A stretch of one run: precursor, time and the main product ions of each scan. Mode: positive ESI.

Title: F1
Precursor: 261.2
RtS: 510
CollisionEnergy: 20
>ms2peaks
86.1 100,
132.1 86,
84.0 79,
130.1 27,
261.2 21,
198.1 10,
244.1 9

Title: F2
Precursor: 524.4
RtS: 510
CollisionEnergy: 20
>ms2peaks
524.4 100,
184.1 54,
104.1 48,
522.4 16,
506.4 4,
185.1 4,
105.1 2,
86.1 2,
507.4 2

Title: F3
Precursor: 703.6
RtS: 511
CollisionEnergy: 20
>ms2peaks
184.1 100,
703.6 42,
185.1 9,
701.6 8

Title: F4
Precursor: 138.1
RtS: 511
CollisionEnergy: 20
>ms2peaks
138.1 100,
92.1 18,
94.1 16

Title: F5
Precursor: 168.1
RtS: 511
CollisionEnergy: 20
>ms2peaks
168.1 100

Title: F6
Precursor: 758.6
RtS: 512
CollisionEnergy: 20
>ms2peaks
758.6 100,
184.1 95

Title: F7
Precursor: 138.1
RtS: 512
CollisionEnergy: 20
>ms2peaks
138.1 100,
94.1 23,
92.1 20,
110.1 7,
93.1 5,
65.0 5,
78.0 3

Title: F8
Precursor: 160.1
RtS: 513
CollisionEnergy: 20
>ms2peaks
160.1 100,
88.1 31

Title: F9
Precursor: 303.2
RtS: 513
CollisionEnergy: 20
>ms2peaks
70.1 100,
303.2 65,
115.1 19

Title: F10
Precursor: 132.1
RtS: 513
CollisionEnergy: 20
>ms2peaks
84.1 100,
73.1 49

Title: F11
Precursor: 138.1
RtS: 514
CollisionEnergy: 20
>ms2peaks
138.1 100,
94.1 26,
92.1 22,
110.1 7,
65.0 6,
93.1 5,
78.0 4,
67.1 3,
96.0 2,
79.0 2

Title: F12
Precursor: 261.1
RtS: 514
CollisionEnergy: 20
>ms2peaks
86.1 100,
84.0 71,
132.1 62,
130.1 21,
261.1 18,
244.1 12,
198.1 8

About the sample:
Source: Homo sapiens
MS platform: Bruker Impact II QqTOF
This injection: clinical group: compensated NAFLD-related cirrhosis; method: HILIC; SeQuant ZIC-pHILIC Column; Bruker Impact II QqTOF; material: serum; chromatography: HILIC; SeQuant ZIC-pHILIC Column
Study: Cirrhosis-related metabolomics study
